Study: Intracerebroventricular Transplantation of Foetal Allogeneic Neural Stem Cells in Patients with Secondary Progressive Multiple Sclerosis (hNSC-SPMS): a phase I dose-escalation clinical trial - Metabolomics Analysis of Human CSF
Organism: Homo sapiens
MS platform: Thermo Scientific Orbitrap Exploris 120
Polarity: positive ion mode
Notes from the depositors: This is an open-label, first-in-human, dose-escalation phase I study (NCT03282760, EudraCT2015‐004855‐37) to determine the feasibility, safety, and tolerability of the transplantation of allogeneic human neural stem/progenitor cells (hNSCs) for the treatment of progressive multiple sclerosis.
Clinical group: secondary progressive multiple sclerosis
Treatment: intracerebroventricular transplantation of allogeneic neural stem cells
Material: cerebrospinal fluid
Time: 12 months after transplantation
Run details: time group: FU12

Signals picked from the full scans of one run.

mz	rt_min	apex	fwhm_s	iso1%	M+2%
170.0812	0.02	4.9e4	3	-	-
138.4801	0.03	1.6e5	5	-	-
91.0087	0.03	6.1e4	15	-	-
115.0503	0.03	5.3e4	11	-	-
297.0367	0.03	4.9e4	4	-	-
125.5356	0.04	8.4e4	6	-	-
115.9642	0.04	2.6e5	2	-	-
72.9372	0.04	5.9e4	4	-	-
336.8029	0.04	4.7e4	4	-	-
143.9589	0.05	1.7e5	2	-	-
306.8947	0.05	6.8e4	4	-	-
448.1178	0.05	5.1e4	1	-	-
147.9837	0.05	5.0e4	2	-	-
142.0863	0.05	4.8e4	3	-	-
290.8874	0.05	4.6e4	8	-	-
305.8994	0.05	3.4e5	7	-	-
328.9155	0.05	2.6e5	5	-	-
154.9669	0.05	2.5e5	7	-	-
285.8935	0.05	1.9e5	5	-	-
98.0162	0.05	1.9e5	4	-	-
182.9618	0.05	9.7e4	8	-	-
249.5928	0.05	7.3e4	5	-	-
125.9643	0.05	5.6e4	6	-	-
100.0140	0.06	2.8e5	3	-	-
264.8728	0.06	1.4e5	6	-	-
113.0294	0.06	1.2e5	2	-	-
78.5000	0.06	7.9e4	1	-	-
179.4932	0.06	7.1e4	8	-	-
286.8919	0.06	6.7e4	10	-	-
235.9598	0.06	6.3e4	9	-	-
109.5243	0.06	6.0e4	12	-	-
127.9795	0.06	6.0e4	2	-	-
173.9960	0.06	5.5e4	8	-	-
126.9721	0.06	3.6e5	7	-	-
181.9957	0.06	8.2e4	2	-	-
143.9628	0.06	5.0e4	5	-	-
89.0084	0.07	4.4e5	12	-	-
87.5058	0.07	1.0e5	4	-	-
101.0117	0.07	9.9e4	3	-	-
246.8623	0.07	7.2e4	5	-	-
503.1579	0.07	6.9e4	5	-	-
78.4996	0.07	6.8e4	7	-	-
303.9041	0.07	4.7e4	5	-	-
156.9906	0.08	2.0e5	8	-	-
77.5003	0.08	7.2e4	5	-	-
100.5129	0.08	6.9e4	2	-	-
289.8891	0.08	5.0e4	2	-	-
138.9954	0.08	4.8e4	4	-	-
161.9695	0.08	1.3e5	3	-	-
224.9885	0.08	6.4e4	10	-	-
119.5356	0.08	5.0e4	2	-	-
147.9837	0.09	5.2e4	10	-	-
98.5235	0.09	4.9e4	5	-	-
295.8832	0.09	4.9e4	23	-	-
255.1955	0.09	4.8e4	4	-	-
184.9855	0.10	5.7e5	4	-	-
99.5149	0.10	1.2e5	5	-	-
213.9462	0.10	6.1e4	2	-	-
181.9955	0.10	5.6e4	3	-	-
163.9838	0.10	5.6e4	2	-	-
195.1227	0.10	5.1e4	29	-	-
92.5036	0.10	4.8e4	7	-	-
90.5071	0.10	7.5e5	6	-	-
113.0295	0.10	9.6e4	5	-	-
106.5202	0.10	6.1e4	7	-	-
115.9642	0.11	2.5e5	4	-	-
171.1380	0.11	5.1e4	18	-	-
170.0812	0.11	4.9e4	10	-	-
191.9780	0.11	4.6e4	14	-	-
87.5057	0.12	1.0e5	5	-	-
283.2268	0.12	5.1e4	19	-	-
201.9725	0.12	4.9e4	12	-	-
114.5258	0.12	4.9e4	5	-	-
119.0295	0.12	1.5e5	5	-	-
72.9371	0.12	5.3e4	2	-	-
224.1281	0.13	4.9e4	23	-	-
156.1019	0.13	4.8e4	4	-	-
165.9829	0.13	8.3e4	22	-	-
191.0012	0.14	5.6e4	3	-	-
101.0118	0.14	1.1e5	4	-	-
340.2846	0.14	5.7e4	31	-	-
159.9626	0.15	4.8e4	2	-	-
143.9589	0.15	1.1e5	3	-	-
171.1016	0.15	6.2e4	15	-	-
90.5071	0.16	6.0e5	6	-	-
78.5004	0.16	5.7e4	6	-	-
508.1887	0.17	7.2e4	35	-	-
184.9855	0.18	5.0e5	4	-	-
113.0295	0.18	6.7e4	2	-	-
115.0173	0.18	5.4e4	6	-	-
170.1175	0.18	5.1e4	26	-	-
112.0395	0.19	4.6e4	7	-	-
115.9642	0.19	2.1e5	3	-	-
87.5054	0.19	7.3e4	5	-	-
128.0194	0.19	5.1e4	14	-	-
154.0444	0.20	4.9e4	30	-	-
113.0711	0.21	5.2e4	32	-	-
143.9589	0.22	9.5e4	1	-	-
183.1379	0.22	5.1e4	30	-	-
133.0496	0.22	5.0e4	7	-	-
90.5071	0.22	5.0e5	2	-	-
101.0599	0.22	7.1e4	14	-	-
83.0856	0.22	5.7e4	22	-	-
184.9855	0.23	4.7e5	5	-	-
115.9642	0.23	1.9e5	9	-	-
110.5417	0.23	4.9e4	9	-	-
119.0294	0.24	1.5e5	1	-	-
102.1279	0.24	1.4e5	32	-	-
143.9589	0.24	9.0e4	2	-	-
87.5058	0.24	7.8e4	4	-	-
98.0162	0.25	8.9e4	4	-	-
129.0184	0.25	5.0e4	4	-	-
118.0864	0.25	7.8e5	8	-	-
90.5071	0.25	4.9e5	2	-	-
373.1047	0.25	5.8e4	17	-	-
165.0910	0.26	5.3e4	11	-	-
259.0286	0.26	4.9e4	26	-	-
169.9773	0.26	4.6e4	6	-	-
181.9955	0.26	5.5e4	4	-	-
159.9649	0.27	9.7e4	22	-	-
78.5004	0.27	6.4e4	4	-	-
225.2213	0.27	5.1e4	29	-	-
101.0600	0.27	6.3e4	4	-	-
148.9533	0.27	5.3e4	31	-	-
90.5071	0.28	5.0e5	3	-	-
118.0864	0.29	7.8e5	3	-	-
113.0295	0.29	7.4e4	7	-	-
88.0232	0.29	4.6e4	9	-	-
98.0161	0.29	9.7e4	2	-	-
160.9725	0.29	7.5e4	19	-	-
141.0547	0.29	4.7e4	30	-	-
167.1067	0.30	5.6e4	30	-	-
101.0118	0.30	8.7e4	11	-	-
149.9559	0.30	6.6e4	7	-	-
171.1015	0.30	4.8e4	4	-	-
111.0442	0.31	5.8e4	13	-	-
119.0897	0.31	5.5e4	17	-	-
119.0295	0.33	1.4e5	4	-	-
85.0285	0.33	5.1e4	11	-	-
90.5070	0.34	5.2e5	1	-	-
112.5196	0.35	5.9e4	2	-	-
90.5071	0.35	5.1e5	4	-	-
118.0864	0.36	8.1e5	5	-	-
184.9855	0.36	4.4e5	2	-	-
112.5194	0.36	5.1e4	4	-	-
110.5417	0.37	4.9e4	12	-	-
113.0295	0.37	6.0e4	7	-	-
249.5928	0.37	4.6e4	7	-	-
119.5172	0.38	5.9e4	17	-	-
184.9855	0.38	4.3e5	7	-	-
123.0554	0.39	5.4e4	34	-	-
98.0162	0.39	1.1e5	10	-	-
68.9935	0.40	5.3e5	10	-	-
78.5004	0.40	6.1e4	5	-	-
303.8838	0.40	5.2e4	23	-	-
87.5055	0.40	5.5e4	6	-	-
104.0708	0.41	4.7e4	29	-	-
119.0294	0.41	1.0e5	6	-	-
221.0346	0.41	5.8e4	31	-	-
90.5070	0.42	3.9e5	1	-	-
241.1799	0.42	4.7e4	6	-	-
356.0697	0.42	4.7e4	3	-	-
197.1536	0.43	4.9e4	20	-	-
143.1067	0.44	4.6e4	27	-	-
90.5071	0.44	4.4e5	4	-	-
113.0294	0.44	5.6e4	3	-	-
86.5057	0.45	5.8e4	19	-	-
119.0294	0.47	1.1e5	2	-	-
365.1935	0.47	4.8e4	28	-	-
115.0173	0.47	4.7e4	18	-	-
170.4880	0.48	4.9e4	7	-	-
115.9642	0.48	1.8e5	13	-	-
101.0118	0.48	7.2e4	5	-	-
78.5003	0.48	4.8e4	2	-	-
556.1729	0.49	6.6e4	15	-	-
338.3418	0.49	5.1e4	13	-	-
112.5197	0.49	4.9e4	7	-	-
77.0011	0.50	7.9e4	3	-	-
143.9589	0.50	8.4e4	2	-	-
119.0294	0.51	1.1e5	2	-	-
130.9046	0.51	5.9e4	29	-	-
353.2664	0.51	4.9e4	29	-	-
113.0295	0.51	7.1e4	3	-	-
88.0232	0.51	5.0e4	4	-	-
78.5001	0.51	5.0e4	2	-	-
171.1016	0.52	5.6e4	10	-	-
118.0864	0.53	7.7e5	6	-	-
559.1316	0.53	5.3e4	7	-	-
184.9855	0.53	4.2e5	5	-	-
101.0118	0.53	8.5e4	3	-	-
98.0162	0.54	9.5e4	4	-	-
87.5058	0.54	7.7e4	6	-	-
101.0599	0.54	6.5e4	13	-	-
102.0916	0.54	4.7e4	5	-	-
119.0294	0.55	1.1e5	3	-	-
78.5002	0.55	6.3e4	2	-	-
113.0295	0.56	6.0e4	3	-	-
107.0199	0.56	2.0e5	11	-	-
112.0395	0.57	4.6e4	20	-	-
90.5071	0.57	4.0e5	2	-	-
